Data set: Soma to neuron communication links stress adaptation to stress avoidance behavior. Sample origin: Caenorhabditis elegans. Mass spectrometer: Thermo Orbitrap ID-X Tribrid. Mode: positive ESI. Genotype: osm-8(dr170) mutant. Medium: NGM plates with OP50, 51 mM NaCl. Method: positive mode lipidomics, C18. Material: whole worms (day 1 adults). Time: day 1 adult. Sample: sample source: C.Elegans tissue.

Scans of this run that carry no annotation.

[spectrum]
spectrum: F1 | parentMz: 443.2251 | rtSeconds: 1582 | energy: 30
m/z	rel. int. (%)
59.0601	100
364.5650	81
84.1999	76
116.1181	73

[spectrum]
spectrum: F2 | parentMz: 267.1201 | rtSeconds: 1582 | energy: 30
m/z	rel. int. (%)
267.1211	100
179.1061	82
184.8882	59
141.5061	59
251.5006	56
155.3855	55
52.4775	54

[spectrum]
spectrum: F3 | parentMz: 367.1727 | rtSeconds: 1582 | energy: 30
m/z	rel. int. (%)
104.9922	100
120.9876	31
123.0426	22
120.9663	21
202.9715	20
73.9426	19
74.9213	17
138.1298	16

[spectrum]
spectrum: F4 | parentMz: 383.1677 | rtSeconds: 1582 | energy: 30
m/z	rel. int. (%)
53.8991	100
123.0418	99
51.9904	98

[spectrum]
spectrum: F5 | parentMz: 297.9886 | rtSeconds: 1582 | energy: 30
m/z	rel. int. (%)
133.9827	100
63.0704	25

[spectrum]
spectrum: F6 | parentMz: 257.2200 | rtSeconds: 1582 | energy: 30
m/z	rel. int. (%)
140.1049	100
175.0343	47
118.8609	19
86.1097	17

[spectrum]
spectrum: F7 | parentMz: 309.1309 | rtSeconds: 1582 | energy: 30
m/z	rel. int. (%)
309.1311	100
135.9650	34
196.9005	33
63.0559	31
94.9108	29

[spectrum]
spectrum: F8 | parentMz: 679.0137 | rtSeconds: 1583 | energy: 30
m/z	rel. int. (%)
268.9987	100
186.9953	54
140.0355	22

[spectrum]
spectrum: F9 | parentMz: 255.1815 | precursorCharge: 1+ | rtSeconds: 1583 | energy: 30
m/z	rel. int. (%)
255.1808	100
104.9920	34
170.1284	32
173.0181	27
86.0602	23
194.0078	19

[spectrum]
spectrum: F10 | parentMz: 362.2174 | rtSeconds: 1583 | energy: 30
m/z	rel. int. (%)
104.9920	100
280.9544	6
207.0693	4
309.0829	4
186.9965	4

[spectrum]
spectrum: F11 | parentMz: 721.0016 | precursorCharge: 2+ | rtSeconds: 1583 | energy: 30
m/z	rel. int. (%)
228.9834	100
392.9900	31
997.8865	6
1085.2473	5
954.7790	5
944.3097	5
346.6463	5
716.7581	5
161.1903	4

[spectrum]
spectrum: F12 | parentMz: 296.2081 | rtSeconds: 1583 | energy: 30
m/z	rel. int. (%)
296.2079	100
211.1558	25
128.9535	8
50.0485	6
53.9740	6

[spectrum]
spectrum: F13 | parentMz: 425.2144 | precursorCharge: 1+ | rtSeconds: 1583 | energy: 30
m/z	rel. int. (%)
411.6909	100
54.9319	87
78.2597	86
155.7858	84
53.7875	82
62.1245	82

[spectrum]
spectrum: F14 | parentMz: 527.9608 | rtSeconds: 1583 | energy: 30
m/z	rel. int. (%)
104.9923	100
186.9959	56
102.9805	42
281.9533	38
59.0602	34
72.9393	32
248.2593	31
280.9543	31
502.1229	30
105.9151	28

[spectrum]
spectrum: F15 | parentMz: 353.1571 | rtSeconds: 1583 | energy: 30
m/z	rel. int. (%)
104.9922	100
186.9955	74
353.1547	50
107.9671	35
73.0505	26

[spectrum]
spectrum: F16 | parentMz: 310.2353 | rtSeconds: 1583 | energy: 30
m/z	rel. int. (%)
122.0539	100
306.7693	98
181.0860	96
216.9179	93

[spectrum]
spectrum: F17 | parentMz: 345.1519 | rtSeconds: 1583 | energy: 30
m/z	rel. int. (%)
104.9919	100
262.9817	67
59.0603	26
88.1121	22

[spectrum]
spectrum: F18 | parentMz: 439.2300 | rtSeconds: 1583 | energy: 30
m/z	rel. int. (%)
439.2316	100
186.9967	73
107.9666	61
164.5404	52
75.1138	50

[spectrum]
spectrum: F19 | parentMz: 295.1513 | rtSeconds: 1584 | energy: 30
m/z	rel. int. (%)
295.1515	100
128.9537	81
164.1876	52
55.0077	48

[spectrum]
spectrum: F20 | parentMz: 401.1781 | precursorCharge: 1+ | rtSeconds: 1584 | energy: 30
m/z	rel. int. (%)
59.0603	100
88.1120	55
123.0413	47
306.8188	31

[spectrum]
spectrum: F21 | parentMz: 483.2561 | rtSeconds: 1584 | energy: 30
m/z	rel. int. (%)
192.5537	100
61.1508	93
66.5140	84
115.7513	83
135.3369	81

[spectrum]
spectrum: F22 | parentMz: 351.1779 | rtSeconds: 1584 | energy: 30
m/z	rel. int. (%)
104.9921	100
186.9953	83
268.9985	5
351.1786	3
187.9979	3
187.0169	3
62.9817	2

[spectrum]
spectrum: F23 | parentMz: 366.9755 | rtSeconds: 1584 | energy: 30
m/z	rel. int. (%)
104.9922	100
58.0842	37
75.8760	36
261.8057	36

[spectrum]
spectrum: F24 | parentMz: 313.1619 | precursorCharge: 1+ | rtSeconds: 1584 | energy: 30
m/z	rel. int. (%)
62.9818	100
313.1643	53
59.0604	27
54.9270	25

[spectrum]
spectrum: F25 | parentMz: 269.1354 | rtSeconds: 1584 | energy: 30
m/z	rel. int. (%)
104.9921	100
186.9952	14

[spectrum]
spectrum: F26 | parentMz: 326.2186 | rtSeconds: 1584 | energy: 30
m/z	rel. int. (%)
326.2198	100

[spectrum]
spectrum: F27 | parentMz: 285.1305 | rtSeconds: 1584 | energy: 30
m/z	rel. int. (%)
120.9870	100
104.9920	24
120.9661	22
185.7986	19
69.0330	17

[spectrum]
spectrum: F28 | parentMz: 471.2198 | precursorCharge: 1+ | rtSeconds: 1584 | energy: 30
m/z	rel. int. (%)
57.3202	100
160.1239	94
73.6041	93
98.4590	90

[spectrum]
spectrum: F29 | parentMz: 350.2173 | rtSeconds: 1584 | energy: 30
m/z	rel. int. (%)
104.9921	100
186.9951	95
268.9988	7
118.8594	3
77.9040	3
55.9763	3

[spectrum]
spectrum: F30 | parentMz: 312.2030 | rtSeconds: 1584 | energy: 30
m/z	rel. int. (%)
62.9819	100
312.2013	75
88.1574	46
144.9861	43
79.7220	40
84.3932	38
86.5804	37

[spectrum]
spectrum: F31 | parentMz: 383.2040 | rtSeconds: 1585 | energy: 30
m/z	rel. int. (%)
121.0620	100
139.1759	95
77.0220	95

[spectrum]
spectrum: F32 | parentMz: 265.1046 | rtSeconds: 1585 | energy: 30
m/z	rel. int. (%)
265.1034	100
150.2669	66
96.8516	58
79.4023	58

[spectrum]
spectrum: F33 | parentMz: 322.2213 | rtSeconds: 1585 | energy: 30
m/z	rel. int. (%)
136.0488	100
164.8526	83
299.2220	76
101.0395	75

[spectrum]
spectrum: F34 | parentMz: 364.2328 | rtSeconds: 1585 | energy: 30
m/z	rel. int. (%)
104.9921	100
118.9712	8
141.6851	8

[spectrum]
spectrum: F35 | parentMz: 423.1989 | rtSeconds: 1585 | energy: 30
m/z	rel. int. (%)
54.9839	100
59.0603	94
328.2762	94

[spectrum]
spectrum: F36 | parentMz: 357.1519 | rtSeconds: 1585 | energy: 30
m/z	rel. int. (%)
59.0601	100
112.0286	78
202.1826	77
86.9047	77
58.9417	76
189.1234	75
79.9619	73

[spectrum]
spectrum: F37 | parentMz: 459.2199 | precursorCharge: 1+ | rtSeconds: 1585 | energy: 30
m/z	rel. int. (%)
59.0602	100
128.9533	92
88.1120	80
80.0512	39
123.0420	34
129.1224	34
85.8933	34

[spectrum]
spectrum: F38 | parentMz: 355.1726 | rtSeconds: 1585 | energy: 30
m/z	rel. int. (%)
191.0284	100
57.2361	59
153.8455	52
251.8852	52
70.3253	51
63.8379	49
60.2484	43

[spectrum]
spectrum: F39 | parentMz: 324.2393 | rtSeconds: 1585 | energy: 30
m/z	rel. int. (%)
324.2405	100
90.1237	34
171.1094	34
83.9574	31

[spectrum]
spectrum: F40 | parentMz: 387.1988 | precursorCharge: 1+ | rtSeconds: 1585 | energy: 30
m/z	rel. int. (%)
59.0604	100
88.1116	54
387.1967	42
189.1670	39
134.1564	37

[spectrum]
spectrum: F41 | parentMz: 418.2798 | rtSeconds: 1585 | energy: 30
m/z	rel. int. (%)
88.1121	100
174.8408	30
412.9805	29

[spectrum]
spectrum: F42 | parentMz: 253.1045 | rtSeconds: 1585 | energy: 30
m/z	rel. int. (%)
212.6574	100
138.6709	99
73.6507	98

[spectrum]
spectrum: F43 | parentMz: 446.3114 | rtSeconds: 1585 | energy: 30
m/z	rel. int. (%)
88.1119	100
59.0603	82
104.9923	61
340.8767	30
438.7474	28
317.6926	26

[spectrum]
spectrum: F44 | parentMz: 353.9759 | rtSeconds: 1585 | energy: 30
m/z	rel. int. (%)
104.9921	100
186.9956	67
184.8351	56
235.6103	50
163.7121	49
51.2310	45

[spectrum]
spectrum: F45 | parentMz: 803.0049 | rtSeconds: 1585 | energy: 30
m/z	rel. int. (%)
184.0730	100
116.3613	8
472.9234	7
528.0965	7

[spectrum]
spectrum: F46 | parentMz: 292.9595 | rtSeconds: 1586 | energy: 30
m/z	rel. int. (%)
128.9533	100
101.3605	11
158.5053	11
59.5700	11
98.4923	11
101.0775	11
67.4960	10
81.4213	9
84.6598	8

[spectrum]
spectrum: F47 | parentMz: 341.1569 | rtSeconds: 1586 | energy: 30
m/z	rel. int. (%)
341.1559	100
72.4489	39
74.2353	38
167.3789	37
55.8079	37

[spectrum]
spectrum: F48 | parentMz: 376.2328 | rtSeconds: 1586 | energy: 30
m/z	rel. int. (%)
88.1120	100
59.0604	57
92.9813	36
136.1778	34

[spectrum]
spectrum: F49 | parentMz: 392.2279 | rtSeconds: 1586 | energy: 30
m/z	rel. int. (%)
149.0229	100
150.0268	40
88.1118	33
306.8535	32
164.9209	19
128.9532	15
175.1514	15
156.1339	14

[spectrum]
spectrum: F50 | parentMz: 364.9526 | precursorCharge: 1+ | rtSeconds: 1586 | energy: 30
m/z	rel. int. (%)
104.9925	100
59.0603	53
244.4473	32
72.1964	31
73.2616	30
69.2988	29
61.7156	27
131.6472	27
131.1500	27
137.6820	26

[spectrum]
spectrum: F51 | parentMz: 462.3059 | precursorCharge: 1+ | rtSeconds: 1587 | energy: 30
m/z	rel. int. (%)
88.1121	100
59.0602	48
74.4389	47
162.4686	40
129.7177	40
395.2941	36
76.7523	32

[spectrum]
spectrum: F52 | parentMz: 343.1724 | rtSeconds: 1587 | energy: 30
m/z	rel. int. (%)
59.0604	100
83.7002	64

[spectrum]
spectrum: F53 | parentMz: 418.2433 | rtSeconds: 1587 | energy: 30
m/z	rel. int. (%)
88.1123	100
74.0959	44
96.2578	44
104.3065	42
102.1282	40
166.4964	40
226.4725	40
97.3493	39
253.4812	34

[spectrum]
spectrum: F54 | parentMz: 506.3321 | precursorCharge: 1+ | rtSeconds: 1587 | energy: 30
m/z	rel. int. (%)
88.1121	100
97.0649	32
183.4855	29
143.6134	28
111.6951	28
84.9875	27
73.6546	23

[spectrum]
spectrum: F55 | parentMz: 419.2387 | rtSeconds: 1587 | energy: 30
m/z	rel. int. (%)
59.0604	100
128.9541	50
164.9190	45
102.0821	41
64.0590	36

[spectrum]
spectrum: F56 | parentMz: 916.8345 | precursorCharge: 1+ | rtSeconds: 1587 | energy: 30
m/z	rel. int. (%)
176.5024	100
97.2887	97
171.2599	97
700.2556	91
190.4788	89
231.3113	87
113.4277	86
332.7256	85

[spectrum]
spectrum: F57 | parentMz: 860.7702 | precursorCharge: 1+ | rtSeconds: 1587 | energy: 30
m/z	rel. int. (%)
296.5196	100
374.3690	90
410.2230	87
119.2924	85

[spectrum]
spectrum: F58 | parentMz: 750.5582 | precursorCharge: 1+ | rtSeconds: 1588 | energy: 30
m/z	rel. int. (%)
532.6645	100
79.2970	100
130.4252	93
644.0639	93

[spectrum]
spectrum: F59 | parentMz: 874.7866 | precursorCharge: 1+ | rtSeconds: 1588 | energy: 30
m/z	rel. int. (%)
394.2032	100
199.0098	94
140.4981	80
451.3595	80
142.4514	77

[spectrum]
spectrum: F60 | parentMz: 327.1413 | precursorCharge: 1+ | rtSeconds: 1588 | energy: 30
m/z	rel. int. (%)
123.0417	100
261.1587	66
88.0484	62
262.7946	58
